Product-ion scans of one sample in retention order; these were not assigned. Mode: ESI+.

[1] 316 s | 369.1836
201.800 [50]
250.183 [45]
268.195 [50]
268.970 [47]
271.098 [57]
279.952 [37]
282.193 [42]
282.284 [35]
286.120 [36]
289.203 [36]
294.192 [39]
323.232 [36]
335.287 [39]
349.247 [78]
354.164 [36]
366.239 [35]
367.259 [1000]
369.183 [519]

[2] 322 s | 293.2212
227.035 [63]
274.011 [53]
291.277 [39]
293.221 [1000]

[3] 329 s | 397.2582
279.195 [114]
280.198 [25]
281.153 [13]
283.124 [13]
288.058 [13]
297.197 [15]
299.167 [109]
301.898 [13]
320.311 [13]
321.203 [15]
334.927 [17]
335.168 [12]
335.223 [44]
339.315 [15]
345.834 [14]
394.210 [13]
395.246 [14]
397.258 [1000]

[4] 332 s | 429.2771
226.916 [41]
251.200 [236]
256.170 [38]
269.213 [42]
272.056 [38]
288.837 [39]
296.166 [36]
299.813 [40]
314.176 [37]
337.142 [40]
348.259 [39]
355.150 [38]
367.247 [59]
369.260 [36]
426.253 [39]
427.248 [99]
427.340 [46]
429.277 [1000]

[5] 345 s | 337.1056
242.912 [55]
247.932 [42]
252.126 [44]
262.848 [45]
269.098 [52]
272.839 [62]
272.878 [53]
274.919 [46]
279.921 [46]
281.031 [57]
288.840 [48]
293.197 [46]
317.292 [78]
335.149 [87]
335.196 [52]
335.221 [149]
335.267 [55]
337.106 [1000]

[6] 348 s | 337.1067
231.150 [27]
244.995 [31]
249.037 [30]
249.060 [32]
260.019 [32]
262.875 [29]
269.988 [35]
272.969 [30]
274.897 [28]
276.847 [34]
281.230 [28]
293.237 [28]
314.830 [31]
316.193 [31]
334.352 [38]
335.221 [122]
337.106 [1000]

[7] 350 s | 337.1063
229.050 [53]
235.061 [56]
243.014 [58]
244.996 [79]
245.091 [55]
257.968 [58]
259.979 [67]
261.904 [77]
277.175 [71]
286.955 [77]
303.160 [63]
334.129 [61]
335.136 [63]
335.218 [172]
337.107 [1000]

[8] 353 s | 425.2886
263.236 [17]
264.239 [5]
307.189 [13]
307.225 [103]
308.230 [17]
323.269 [74]
324.272 [10]
365.109 [7]
405.311 [6]
407.279 [77]
408.281 [14]
423.285 [97]
425.289 [1000]

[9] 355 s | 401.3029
238.253 [48]
283.264 [130]
284.260 [1000]
285.190 [151]
285.263 [107]
301.286 [345]
302.288 [55]
306.864 [50]
315.190 [64]
328.891 [45]
341.164 [46]
365.281 [67]
375.963 [46]
383.292 [534]
384.295 [100]
398.329 [51]
399.300 [58]
401.303 [338]

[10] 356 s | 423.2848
249.224 [8]
263.235 [15]
307.226 [53]
307.264 [14]
308.227 [8]
323.268 [641]
324.273 [106]
325.185 [7]
325.237 [10]
325.274 [18]
365.108 [13]
405.315 [7]
407.278 [66]
408.282 [8]
423.285 [1000]

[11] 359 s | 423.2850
306.131 [8]
307.226 [61]
307.266 [18]
308.228 [13]
323.269 [729]
324.272 [123]
325.236 [364]
325.274 [22]
326.240 [31]
365.109 [10]
407.279 [216]
408.283 [22]
423.285 [1000]

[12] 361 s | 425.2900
295.046 [12]
306.129 [21]
307.225 [25]
307.264 [16]
315.191 [29]
323.269 [447]
324.272 [74]
325.237 [262]
325.273 [15]
326.240 [50]
365.108 [23]
368.237 [12]
407.279 [126]
408.282 [28]
423.235 [20]
423.285 [556]
423.322 [13]
425.289 [1000]

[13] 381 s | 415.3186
219.136 [67]
270.937 [68]
285.107 [67]
291.203 [78]
298.276 [1000]
299.278 [223]
300.792 [85]
301.139 [61]
314.917 [63]
315.302 [656]
316.186 [68]
316.305 [151]
360.215 [230]
397.308 [931]
398.312 [123]
399.308 [67]
413.271 [88]
415.320 [585]

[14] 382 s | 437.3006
321.205 [8]
321.241 [16]
325.201 [13]
337.284 [526]
338.287 [101]
339.290 [7]
383.311 [15]
392.315 [7]
419.331 [6]
421.295 [22]
421.363 [8]
437.301 [1000]

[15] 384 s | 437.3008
265.215 [11]
280.939 [9]
317.208 [15]
321.202 [9]
321.241 [45]
325.199 [18]
329.209 [9]
337.284 [479]
338.287 [92]
339.253 [104]
340.255 [14]
381.252 [12]
383.310 [39]
384.309 [10]
421.294 [64]
421.363 [30]
422.300 [18]
437.301 [1000]

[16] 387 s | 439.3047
258.046 [17]
317.209 [24]
318.958 [17]
321.240 [38]
322.245 [22]
337.284 [306]
338.288 [93]
339.252 [197]
340.256 [22]
381.250 [25]
383.310 [64]
421.295 [102]
421.362 [59]
422.299 [40]
437.235 [74]
437.300 [742]
437.395 [27]
439.305 [1000]

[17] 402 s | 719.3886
283.155 [304]
284.158 [127]
301.166 [1000]
302.169 [159]
316.908 [100]
319.176 [934]
320.179 [173]
343.224 [100]
374.231 [175]
401.221 [259]
402.222 [103]
419.230 [674]
420.232 [82]
439.231 [82]
457.302 [96]
466.790 [89]
547.326 [129]
646.022 [86]

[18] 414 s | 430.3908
309.281 [17]
311.268 [10]
311.296 [1000]
312.266 [11]
312.299 [184]
313.302 [23]
388.227 [31]
389.229 [10]
430.391 [179]

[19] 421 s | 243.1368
228.116 [40]
230.157 [48]
231.165 [31]
241.120 [241]
243.136 [1000]

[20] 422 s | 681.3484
301.143 [12]
323.147 [18]
379.174 [11]
381.191 [34]
382.193 [10]
423.202 [37]
424.207 [10]
481.243 [29]
482.247 [13]
523.253 [34]
524.255 [14]
581.295 [29]
597.290 [16]
598.294 [10]
678.269 [23]
679.332 [163]
679.460 [16]
681.348 [1000]

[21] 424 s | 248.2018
230.155 [43]
231.162 [55]
232.114 [9]
232.171 [122]
233.176 [16]
246.187 [193]
246.217 [9]
246.244 [10]
248.202 [1000]

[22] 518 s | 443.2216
242.850 [974]
260.783 [397]
260.891 [457]
276.882 [414]
282.844 [457]
284.816 [595]
310.833 [612]
322.819 [397]
332.791 [491]
346.844 [405]
366.251 [431]
376.324 [414]
383.310 [500]
386.057 [440]
404.296 [474]
439.298 [448]
440.322 [474]
441.319 [1000]

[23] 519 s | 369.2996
251.949 [6]
254.903 [9]
268.266 [15]
278.245 [7]
283.264 [7]
284.811 [14]
292.815 [6]
301.890 [5]
308.298 [7]
312.955 [5]
315.188 [5]
322.012 [5]
324.328 [28]
325.330 [13]
366.303 [6]
367.241 [13]
369.299 [1000]

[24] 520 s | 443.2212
242.848 [330]
242.931 [210]
244.846 [194]
257.945 [152]
284.815 [223]
305.179 [159]
324.810 [188]
333.100 [178]
348.172 [162]
350.907 [162]
354.794 [184]
366.406 [162]
385.309 [184]
441.242 [223]
441.262 [405]
441.320 [472]
441.356 [275]
443.217 [1000]

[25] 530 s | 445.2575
242.848 [60]
259.058 [60]
287.091 [64]
301.143 [62]
302.150 [34]
313.142 [501]
314.146 [99]
371.184 [1000]
372.187 [219]
373.191 [26]
399.216 [983]
400.218 [241]
401.222 [38]
443.204 [35]
443.244 [73]
443.299 [42]
443.337 [551]
445.255 [24]

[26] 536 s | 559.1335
226.951 [12]
242.849 [25]
252.875 [14]
284.815 [12]
284.912 [8]
294.892 [12]
294.939 [11]
296.903 [16]
298.882 [9]
300.808 [11]
301.212 [8]
346.793 [23]
357.067 [17]
357.148 [20]
362.923 [8]
365.106 [10]
404.745 [8]
559.134 [1000]

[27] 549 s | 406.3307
218.851 [16]
242.852 [29]
247.043 [17]
268.852 [24]
281.081 [19]
283.264 [36]
284.266 [57]
291.880 [23]
339.161 [25]
343.195 [20]
345.236 [21]
360.325 [1000]
361.329 [199]
362.330 [27]
389.180 [20]
403.094 [19]
403.236 [17]
406.331 [364]

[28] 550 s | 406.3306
267.099 [21]
268.852 [17]
268.953 [18]
270.859 [21]
282.821 [16]
283.265 [33]
284.268 [35]
288.149 [18]
293.979 [20]
296.792 [17]
298.016 [19]
339.157 [34]
360.325 [1000]
361.327 [175]
362.331 [27]
403.234 [18]
403.318 [17]
406.330 [451]

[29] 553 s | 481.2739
242.848 [16]
252.881 [13]
285.810 [11]
339.158 [19]
346.790 [16]
357.150 [13]
407.201 [41]
408.205 [38]
423.377 [16]
448.275 [1000]
449.279 [285]
450.276 [76]
451.279 [13]
477.300 [11]
479.267 [10]
479.443 [25]

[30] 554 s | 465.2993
294.887 [14]
314.188 [21]
335.163 [37]
336.164 [13]
352.165 [23]
357.148 [16]
370.252 [16]
375.227 [14]
391.226 [207]
392.231 [95]
393.238 [16]
417.277 [100]
418.282 [27]
432.301 [1000]
433.305 [314]
434.309 [35]
448.293 [17]
458.159 [34]

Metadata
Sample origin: Streptomyces sp. S29
Acquired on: Bruker maXis II
Preparation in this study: Sec-butanol extracts of ISP2 cultures, desferrioxamine-rich fractions, LC-MS on a Bruker maXis II.
Sample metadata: treatment: monoculture (no partner); medium: ISP2
Data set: Lupine rhizosphere culture collection - Streptomyces sp. S29 coculture dataset
